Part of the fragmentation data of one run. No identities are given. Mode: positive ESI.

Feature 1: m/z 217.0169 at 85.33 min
strong (>30%): 199.1126 157.1841 175.9878 173.0198 155.0586
medium (5-30%): 158.0385 189.1565 200.1277 185.2072 161.1377

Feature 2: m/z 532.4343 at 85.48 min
strong (>30%): 515.4202 514.4875 433.4588
medium (5-30%): 472.3465 474.3091 487.4090 488.3542 444.4668 496.2874 402.3105

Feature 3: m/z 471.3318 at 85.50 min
strong (>30%): 453.3103 271.2242 411.1839 397.3145 413.2565
medium (5-30%): 454.3314 383.3146 281.1582 341.1379 330.2362

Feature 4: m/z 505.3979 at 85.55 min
strong (>30%): 487.5030 447.1425
medium (5-30%): 445.2862 469.5381 405.3856 488.4415 417.2271 497.1563 443.4967 460.3044

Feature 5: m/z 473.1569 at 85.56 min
strong (>30%): 195.0351 237.0819
medium (5-30%): 116.9676 103.0750 417.2164 296.9409 267.1194 361.1556 341.1527
weak (<5%): 123.0416

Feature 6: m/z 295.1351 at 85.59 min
strong (>30%): 237.0709 277.1974
medium (5-30%): 235.1677 207.0396 259.1102 123.0570 149.0907 278.2554 249.2212 221.1655

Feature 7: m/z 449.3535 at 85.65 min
strong (>30%): 449.3579
medium (5-30%): 123.1164 149.0222 109.1009 123.0801 150.0257 100.1116
weak (<5%): 326.7100 148.8923 308.7864

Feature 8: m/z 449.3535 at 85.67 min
strong (>30%): 291.1281 290.1390 431.3398 141.0628 142.0802 289.2002 389.3244
medium (5-30%): 309.1668 308.1812 433.1849

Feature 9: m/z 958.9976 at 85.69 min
strong (>30%): 940.8866 941.8324 901.1510
medium (5-30%): 898.9440 645.5535 673.6003 687.6234 661.5800 647.5653 922.7997

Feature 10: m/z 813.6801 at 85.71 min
strong (>30%): 184.0146 795.7599 628.5696
medium (5-30%): 753.6842 754.9258 795.1174 796.6729
weak (<5%): 673.5800 627.6346 755.8545

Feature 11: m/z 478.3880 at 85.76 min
strong (>30%): 433.3100
medium (5-30%): 460.3298 461.3142
weak (<5%): 418.3035 415.2935 289.2404 419.4714

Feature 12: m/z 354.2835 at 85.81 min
strong (>30%): 103.0520 175.0814
medium (5-30%): 337.2349 336.4075
weak (<5%): 267.0779

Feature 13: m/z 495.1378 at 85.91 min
strong (>30%): 259.0638
medium (5-30%): 439.2015 383.1390
weak (<5%): 327.0767 217.0168

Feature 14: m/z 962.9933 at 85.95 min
strong (>30%): 945.9017 905.2037 902.7480 927.9113
medium (5-30%): 944.6833 903.6466 861.5339 689.7192 768.9565 899.9878

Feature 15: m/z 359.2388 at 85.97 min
strong (>30%): 341.1895 271.1619
medium (5-30%): 299.1357 314.1997 342.2093 285.1558 211.1055 123.1175 315.2524 331.2482

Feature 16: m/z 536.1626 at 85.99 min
strong (>30%): 299.0605 281.0500 149.0442 415.0349
medium (5-30%): 344.9750 359.0270 476.8686 167.0546 221.0832 417.8552

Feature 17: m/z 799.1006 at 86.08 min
strong (>30%): 739.6273 781.8805 780.8250 740.6754
medium (5-30%): 755.6871 657.6810 737.9086 756.6470 741.5253 711.7648

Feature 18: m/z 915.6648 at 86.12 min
strong (>30%): 469.3385
medium (5-30%): 897.8734 855.8282 857.0134 896.9226
weak (<5%): 841.9056 470.0910 769.7151

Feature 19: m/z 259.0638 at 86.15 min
strong (>30%): 216.9434 241.2644 242.1329 199.1579
medium (5-30%): 156.9742 189.1042 215.1391 217.8495 202.1628 159.1096

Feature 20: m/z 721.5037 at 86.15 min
strong (>30%): 184.0723
medium (5-30%): 185.0759 100.1111 123.0408 197.0766 181.0829 419.2527 575.0613
weak (<5%): 608.9404 108.0547

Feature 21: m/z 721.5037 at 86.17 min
strong (>30%): 703.5984 661.4741 663.4211 702.8547
medium (5-30%): 591.4586 623.5499 559.3549 533.4797 647.6270 184.0132

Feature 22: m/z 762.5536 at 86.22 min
strong (>30%): 184.0726 100.1119
medium (5-30%): 495.2639 551.3263
weak (<5%): 124.9994 185.0759 439.2015 607.3900

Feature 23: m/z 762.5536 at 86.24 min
strong (>30%): 663.4810
medium (5-30%): 184.0078 607.4374 744.7572
weak (<5%): 702.6703 577.5415 745.7191 664.3215 743.9360

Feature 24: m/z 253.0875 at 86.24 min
strong (>30%): 168.9832 108.9261
medium (5-30%): 211.0298 132.9624 126.9367 100.1118 116.9677
weak (<5%): 150.9727 179.0667 195.0352

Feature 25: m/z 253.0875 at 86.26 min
strong (>30%): 210.9755 235.1436
medium (5-30%): 195.0265 193.0150 217.1912 168.9462 59.0683 207.1626 179.0666
weak (<5%): 197.1149

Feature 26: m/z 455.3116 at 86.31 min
strong (>30%): 437.3494 325.2447 395.1418 315.2053 438.3408 329.1607
medium (5-30%): 367.2466 381.2903 267.0552 436.5326

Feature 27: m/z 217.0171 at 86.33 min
strong (>30%): 199.0183 173.0447 175.9761 157.0024 157.9395 175.0915
medium (5-30%): 199.9942 155.0741 189.1946 161.1716

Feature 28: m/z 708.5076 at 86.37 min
strong (>30%): 551.3254 607.3879 495.2632 514.8865
medium (5-30%): 622.8050 448.8044 663.4501 542.8819 540.8835 516.9004

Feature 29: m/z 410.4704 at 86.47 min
strong (>30%): 392.3377 217.0071 393.3638 350.3336
medium (5-30%): 374.4423 375.3275 351.3335 100.1234 365.3372 369.2269

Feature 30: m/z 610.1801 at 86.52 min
strong (>30%): 355.0680 221.0831 285.0081
medium (5-30%): 299.0602 149.0440 281.0496 283.2621 239.0935 400.9829 415.0348

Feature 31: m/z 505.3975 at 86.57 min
strong (>30%): 487.4608 445.4339 447.2520
medium (5-30%): 488.4819 431.2311 421.0580 461.4299 417.4351 460.3878 459.4319

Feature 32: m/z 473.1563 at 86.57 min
strong (>30%): 195.0349 237.0818
medium (5-30%): 116.9677 103.0750 417.2177 296.9397 267.1206 361.1529 181.0815 123.0415

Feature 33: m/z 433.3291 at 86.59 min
strong (>30%): 98.9838 149.0226
medium (5-30%): 210.9493 208.9520
weak (<5%): 238.9996 320.9180 212.9462

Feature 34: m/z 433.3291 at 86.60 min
strong (>30%): 275.0547 289.0768 127.0544 141.0409 320.8603 322.8951
medium (5-30%): 85.1167 293.1484 307.1431 415.4039

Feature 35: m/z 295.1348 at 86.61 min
strong (>30%): 237.0327 277.1132
medium (5-30%): 235.0716 259.2061 149.1264 207.1264 249.0871 136.9997 123.0707 278.1344

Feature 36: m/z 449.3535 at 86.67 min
strong (>30%): 449.3560
medium (5-30%): 149.0232 109.1008 123.1168 431.3125 389.2332 361.2980 150.0263 137.1339
weak (<5%): 409.4048

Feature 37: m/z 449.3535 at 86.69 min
strong (>30%): 291.1319 290.0822 431.3988 141.0564 142.0784 289.0928
medium (5-30%): 308.1807 309.2163 433.1208 449.3549

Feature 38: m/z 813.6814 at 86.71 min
strong (>30%): 183.9557 795.7802
medium (5-30%): 628.5819 753.6891 754.6787 756.0090
weak (<5%): 795.0653 673.4944 728.6637 726.6671

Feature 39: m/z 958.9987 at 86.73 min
strong (>30%): 940.9580 901.1033 898.9482
medium (5-30%): 942.1035 914.4075 763.7861 924.0675 712.7792 840.7657 885.0979

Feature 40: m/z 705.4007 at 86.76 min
strong (>30%): 259.0637 184.0723
medium (5-30%): 469.3252 579.3555 453.2199 123.0416 181.0827 195.0978
weak (<5%): 255.1190 137.0582

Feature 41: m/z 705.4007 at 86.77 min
strong (>30%): 469.3946 259.0428
medium (5-30%): 687.7027 645.5903 579.5205 686.8214 647.5201 184.0295
weak (<5%): 470.1671 515.3932

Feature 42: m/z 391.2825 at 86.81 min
strong (>30%): 279.1069 148.9604
medium (5-30%): 113.0868 166.9526 261.1003 373.2433
weak (<5%): 331.2550 374.3228 333.2979 233.1207

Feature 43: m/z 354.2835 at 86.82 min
strong (>30%): 103.0589 175.0504
medium (5-30%): 337.2206 336.4024
weak (<5%): 266.9352

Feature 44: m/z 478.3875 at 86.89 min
strong (>30%): 433.3039
medium (5-30%): 460.3463 478.3929 461.3286 433.9385
weak (<5%): 432.3807 421.4041 404.3819 418.4262 379.3097

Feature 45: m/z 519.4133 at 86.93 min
strong (>30%): 501.4693
medium (5-30%): 459.3427 502.5060 461.2568 445.3178 500.5495 457.4553 387.2507 313.3051 475.4277

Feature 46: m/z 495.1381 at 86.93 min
strong (>30%): 259.0637
medium (5-30%): 439.2012 383.1389
weak (<5%): 217.0170 327.0762

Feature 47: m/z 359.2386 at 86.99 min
strong (>30%): 341.2525 342.1917
medium (5-30%): 298.9724 271.1227 137.0298 285.2403 211.1366 317.1100 237.2253 314.2310

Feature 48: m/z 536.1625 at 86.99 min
strong (>30%): 299.0606 281.0500 149.0442 344.9749
medium (5-30%): 417.8556 415.0343 167.0546 359.0268 221.0833 326.9644

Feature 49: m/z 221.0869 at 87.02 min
strong (>30%): 221.0868 118.9832
medium (5-30%): 161.0298 179.0403
weak (<5%): 104.9676 116.9675 132.9987 160.9258 102.9520 90.9519

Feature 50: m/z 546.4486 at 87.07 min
strong (>30%): 447.3361 529.4492
medium (5-30%): 528.4979 486.4035 527.4666
weak (<5%): 461.2820 483.4294 510.7223 446.4070 487.5036

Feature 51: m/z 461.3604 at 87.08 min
strong (>30%): 289.0937 303.1348 141.0846 155.0502 307.1592 99.1106 321.1987 443.3234
medium (5-30%): 85.1195 148.8885

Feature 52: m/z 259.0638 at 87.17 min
strong (>30%): 241.1133 217.0759 199.0817
medium (5-30%): 157.0033 242.2380 175.1735 201.1852 213.0442 215.1409 240.2352

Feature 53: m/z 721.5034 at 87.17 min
strong (>30%): 184.0724
medium (5-30%): 185.0765 575.5746 277.7452
weak (<5%): 393.2374 461.4996 494.4840 334.9589 285.7610 395.2501

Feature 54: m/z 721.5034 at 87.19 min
strong (>30%): 661.5421 703.7058 702.9807 184.0108
medium (5-30%): 647.4713 633.5443 589.5778 597.5355 579.5154 704.5220

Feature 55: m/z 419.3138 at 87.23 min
strong (>30%): 275.0289 127.0191
medium (5-30%): 293.1256 401.3582 85.0888 148.9523 289.0998 261.0930 402.2772 359.2455

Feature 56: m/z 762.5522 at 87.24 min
strong (>30%): 184.0724 100.1118
medium (5-30%): 495.2633 551.3259
weak (<5%): 185.0759 124.9992 439.1998

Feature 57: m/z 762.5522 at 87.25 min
strong (>30%): 663.4969
medium (5-30%): 184.0194 607.4199 744.8229
weak (<5%): 702.6482 577.6550 664.4645 743.9374 719.6389 745.7140

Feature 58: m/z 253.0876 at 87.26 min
strong (>30%): 168.9832 108.9261
medium (5-30%): 211.0298 132.9622 126.9365 195.0348
weak (<5%): 179.0670 116.9677 150.9727 235.1675

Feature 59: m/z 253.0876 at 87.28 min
strong (>30%): 210.9625 235.1532
medium (5-30%): 195.0134 193.0421 217.1363 168.8959 207.1666
weak (<5%): 123.1646 197.0990 179.1068

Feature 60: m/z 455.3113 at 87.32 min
strong (>30%): 437.3893 395.2463 438.3624 381.3381
medium (5-30%): 325.2412 209.1166 323.2374 410.3315 315.1590 397.2546

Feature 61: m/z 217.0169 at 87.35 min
strong (>30%): 199.0651 176.0116 157.1354 173.0316 155.1071
medium (5-30%): 158.0437 175.0409 185.1235 129.0246 200.0880

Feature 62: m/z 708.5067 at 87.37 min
strong (>30%): 495.2633 551.3256
medium (5-30%): 448.8033 439.2007 514.8862 622.8044 184.0721 430.7935 374.8516 607.3873

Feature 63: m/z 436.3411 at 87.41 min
strong (>30%): 391.2360
medium (5-30%): 100.0949 418.3932 419.3378 417.5054 376.2510
weak (<5%): 324.9334 378.3753 322.9670 337.3518

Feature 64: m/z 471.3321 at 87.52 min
strong (>30%): 453.3856 271.2612 454.3744 270.3124 411.3466 413.2053 339.1815 397.3496 341.3224 383.3130

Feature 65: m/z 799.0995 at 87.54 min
strong (>30%): 739.6497 781.7655 780.7385 740.6569
medium (5-30%): 725.6405 755.7374 763.6045 738.8951 711.8792 685.6481

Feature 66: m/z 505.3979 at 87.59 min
strong (>30%): 487.4708 447.1160 445.4457
medium (5-30%): 343.0739 469.3533 488.4803 460.4627 388.9781 431.3169 417.2245

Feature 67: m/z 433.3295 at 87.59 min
strong (>30%): 98.9839 149.0227
medium (5-30%): 210.9489 208.9519
weak (<5%): 238.9973

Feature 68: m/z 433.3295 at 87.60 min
strong (>30%): 275.0418 289.0551 141.0342 127.0745 320.8941 322.8737
medium (5-30%): 293.1123 85.0944 415.2841 307.1202

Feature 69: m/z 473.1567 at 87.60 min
strong (>30%): 195.0350
medium (5-30%): 237.0817 116.9676 103.0749 417.2160 296.9407 267.1199 255.1179 361.1553 341.1537

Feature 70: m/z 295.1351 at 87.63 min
strong (>30%): 237.0340 277.1516
medium (5-30%): 235.1013 259.1542 123.1241 207.0506 137.0655 253.1719 278.1895 249.1430

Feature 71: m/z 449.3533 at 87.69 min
strong (>30%): 449.3568
medium (5-30%): 150.0256 109.1010 149.0225
weak (<5%): 387.3187 431.3188 111.1166 95.0853 389.2308 375.1839

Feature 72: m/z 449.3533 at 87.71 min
strong (>30%): 291.1646 431.3600 290.2083 141.0639 142.1132 389.3691 309.1924 308.1972 289.1525
medium (5-30%): 433.2305

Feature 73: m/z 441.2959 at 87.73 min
strong (>30%): 423.2597 381.3314 424.2665
medium (5-30%): 311.1718 269.1950 309.2254 283.2213 383.1746 353.2933 253.1828

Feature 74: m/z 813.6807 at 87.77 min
strong (>30%): 184.0174 795.8141 628.5906
medium (5-30%): 753.7750 754.8844 726.1254 755.7909 673.6342
weak (<5%): 796.8564 794.8723

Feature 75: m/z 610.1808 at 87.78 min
strong (>30%): 355.0682 285.0083 221.0832
medium (5-30%): 299.0604 149.0442 281.0498 239.0937 283.2617 400.9831 415.0347

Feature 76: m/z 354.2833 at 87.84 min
strong (>30%): 103.0641 175.0515 337.2320
medium (5-30%): 336.3668

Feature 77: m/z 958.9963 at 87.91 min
strong (>30%): 958.9905 940.9412 898.8109 900.8257
medium (5-30%): 941.8677 754.6218 871.1046 899.6575 670.1378 897.0040

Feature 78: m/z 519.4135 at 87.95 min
strong (>30%): 501.4826 519.4059 459.3272
medium (5-30%): 461.3143 502.3918 445.2943 500.7715 387.2645 503.1909 457.4869

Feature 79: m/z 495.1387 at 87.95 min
strong (>30%): 259.0637
medium (5-30%): 439.2013
weak (<5%): 383.1390

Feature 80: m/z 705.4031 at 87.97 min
strong (>30%): 259.0634 184.0720
medium (5-30%): 469.3269 579.3582 453.2174 123.0412 185.0736 137.0570 195.0985 181.0831

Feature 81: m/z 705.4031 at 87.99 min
strong (>30%): 469.3530 259.0108
medium (5-30%): 687.6719 579.4218
weak (<5%): 645.5247 573.6170 631.4810 686.6496 575.4532 647.4322

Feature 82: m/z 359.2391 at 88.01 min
strong (>30%): 341.2405 299.0501 314.2411
medium (5-30%): 271.1411 342.2113 317.1493 255.1701 211.1758 285.1878 323.4023

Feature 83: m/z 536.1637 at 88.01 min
strong (>30%): 299.0604 281.0498 149.0441 344.9746
medium (5-30%): 417.8552 415.0346 167.0546 221.0831 359.0267 326.9641

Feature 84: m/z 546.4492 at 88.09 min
strong (>30%): 447.3377 529.4054
medium (5-30%): 528.4338 486.3337
weak (<5%): 527.6149 457.5520 488.3009 483.4421 490.5701 537.7501

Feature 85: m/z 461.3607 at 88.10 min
strong (>30%): 289.0881 303.0750 141.0235 155.0557 443.3210 307.1479 99.0635
medium (5-30%): 321.1553 401.2868 405.2148

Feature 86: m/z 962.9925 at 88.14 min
strong (>30%): 945.9185 945.0444 905.0613 903.0995
medium (5-30%): 927.9183 311.1980 830.9258 902.0380 791.5793 817.6555

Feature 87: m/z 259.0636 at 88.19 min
strong (>30%): 216.9653 241.0753 242.0771
medium (5-30%): 199.1486 156.9459 203.1468 213.1241 177.1266 175.1378 201.1705

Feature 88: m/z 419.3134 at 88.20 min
strong (>30%): 275.0351 127.0150
medium (5-30%): 293.1083 401.2932 85.1046 148.9125 71.1021 261.1476 359.1553 289.1841

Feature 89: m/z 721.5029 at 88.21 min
strong (>30%): 184.0723
medium (5-30%): 123.0412 185.0750 181.0840 265.8722 100.1122 582.6875 321.2108 280.8099
weak (<5%): 342.6526

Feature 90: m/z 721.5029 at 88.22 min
strong (>30%): 703.6578 661.5535
medium (5-30%): 184.1167 623.6060 591.5551 533.5230 702.7202 633.4385 663.6486 647.5367

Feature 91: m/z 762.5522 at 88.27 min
strong (>30%): 184.0723 100.1117
medium (5-30%): 551.3253 607.3878 495.2638
weak (<5%): 185.0761 124.9994

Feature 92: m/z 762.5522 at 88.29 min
strong (>30%): 663.5081
medium (5-30%): 184.0595 744.7085 607.4379 577.6443
weak (<5%): 745.7703 702.6351 664.4843 505.4653 743.7887

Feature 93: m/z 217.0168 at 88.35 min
strong (>30%): 199.2281 175.9978 157.0494 173.0983 155.0521
medium (5-30%): 175.1332 158.0256 185.1938 135.1422 189.1251

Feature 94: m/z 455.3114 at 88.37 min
strong (>30%): 437.2977 395.1053 438.3774 381.1899 325.2066 315.1071 267.0760
medium (5-30%): 329.2065 323.1973 367.2887

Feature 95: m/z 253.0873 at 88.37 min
strong (>30%): 168.9832 108.9261
medium (5-30%): 211.0299 132.9624 126.9366 116.9675 179.0671 100.1118
weak (<5%): 195.0349 150.9727

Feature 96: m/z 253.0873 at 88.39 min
strong (>30%): 210.9519 235.1487
medium (5-30%): 192.9579 194.9826 217.1189 168.9703 179.1135 207.1338 197.1319
weak (<5%): 236.1609

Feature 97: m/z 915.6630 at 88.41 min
strong (>30%): 469.3961
medium (5-30%): 855.7538 898.0133
weak (<5%): 897.1459 857.7444 830.6805

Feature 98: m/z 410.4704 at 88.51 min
strong (>30%): 410.4646
medium (5-30%): 392.3047 216.9713 393.3177
weak (<5%): 350.3180 352.1985 374.3621 365.3253 351.1201 369.2335

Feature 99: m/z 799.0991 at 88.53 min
strong (>30%): 739.6721 781.7666 780.7295 740.7559 738.9877
medium (5-30%): 741.6135 756.6324 657.6278 755.6476 711.6747

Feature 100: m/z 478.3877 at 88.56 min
strong (>30%): 433.3399
medium (5-30%): 460.4061 461.2833 418.3710
weak (<5%): 434.2939 420.3388 442.3184 419.3187

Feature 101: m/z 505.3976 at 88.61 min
strong (>30%): 487.4721 447.1643 505.4016
medium (5-30%): 445.3506 460.3815 488.3300 417.1760 461.3231 391.4673 463.3117

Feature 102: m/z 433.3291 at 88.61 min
strong (>30%): 98.9839 149.0226
medium (5-30%): 210.9491 208.9521
weak (<5%): 238.9983

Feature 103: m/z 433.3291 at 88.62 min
strong (>30%): 275.0747 289.0581 141.0359 127.0577 320.8752 322.8794 307.1183 293.0868 85.0998
medium (5-30%): 415.3292

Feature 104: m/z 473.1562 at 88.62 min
strong (>30%): 195.0350 237.0819
medium (5-30%): 103.0751 116.9673 296.9406 417.2177 267.1192 255.1192 123.0411 361.1571

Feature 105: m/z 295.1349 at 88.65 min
strong (>30%): 237.0520 277.2557
medium (5-30%): 235.0932 259.2235 207.0589 221.1662 249.2061 149.1416 278.2177 253.1684

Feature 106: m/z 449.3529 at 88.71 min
strong (>30%): 449.3566
medium (5-30%): 109.1009 149.0228 150.0269 431.3279 95.0854 123.0801
weak (<5%): 111.1173 149.1309 194.0469

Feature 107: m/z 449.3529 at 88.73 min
strong (>30%): 291.1175 290.1463 431.3990 141.1121 142.0973 433.1143 289.1095 309.2087 308.1717
medium (5-30%): 389.2840

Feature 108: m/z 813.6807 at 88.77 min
strong (>30%): 184.0053 795.7472 628.5530
medium (5-30%): 753.6700 754.8015 755.8000 728.4948 794.9180 796.7177
weak (<5%): 673.6594

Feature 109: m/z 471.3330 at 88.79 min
strong (>30%): 453.2802 271.1473 411.2179 397.1918 413.1471 383.2322 341.1869
medium (5-30%): 283.0959 330.2290 331.1756

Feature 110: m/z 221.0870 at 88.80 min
strong (>30%): 221.0870 118.9833 161.0300
medium (5-30%): 179.0405
weak (<5%): 104.9677 116.9677 132.9988 102.9520 160.9261 90.9522

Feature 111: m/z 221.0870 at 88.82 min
strong (>30%): 203.1321 161.1330
medium (5-30%): 165.1586 175.2053 177.2198 179.0334 147.1412 193.2034 149.0603 163.2039

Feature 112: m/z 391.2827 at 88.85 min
strong (>30%): 279.1138 148.9741
medium (5-30%): 113.0877 166.9720 261.0143 373.2946
weak (<5%): 331.2312 233.1099 333.1772

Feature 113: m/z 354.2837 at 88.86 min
strong (>30%): 103.0390 175.0337 337.2467
weak (<5%): 266.9231

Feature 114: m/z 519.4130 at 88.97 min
strong (>30%): 501.4202 459.3747
medium (5-30%): 461.3327 502.4297 445.3055 500.5680 483.4978 474.3618 255.1193 371.2732

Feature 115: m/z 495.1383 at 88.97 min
strong (>30%): 259.0637
medium (5-30%): 439.2012 383.1390
weak (<5%): 327.0764

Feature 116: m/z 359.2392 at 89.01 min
strong (>30%): 341.2956 342.2645 271.0708 314.1954 299.1662
medium (5-30%): 122.9955 197.0741 313.3196 211.0834 285.1017

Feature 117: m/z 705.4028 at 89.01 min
strong (>30%): 259.0635 184.0721
medium (5-30%): 469.3250 453.2158 123.0411 579.3476 197.0759 181.0819
weak (<5%): 512.8984 499.8107

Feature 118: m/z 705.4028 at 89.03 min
strong (>30%): 469.3672 259.0382
medium (5-30%): 687.6605 579.5537 645.7106 184.0881 686.8769
weak (<5%): 575.4619 470.0818 688.5377

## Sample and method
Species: Mus musculus
Mass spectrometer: LTQ Orbitrap Velos Pro
Preparation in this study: Lung homogenized in ammonium bicarbonate; MPLEx chloroform/methanol extraction, lipid (organic) phase analysed by LC-MS/MS on LTQ Orbitrap Velos Pro, positive mode.
Treatment: mock inoculation (PBS)
Time: 7 days
Material: lung
Method: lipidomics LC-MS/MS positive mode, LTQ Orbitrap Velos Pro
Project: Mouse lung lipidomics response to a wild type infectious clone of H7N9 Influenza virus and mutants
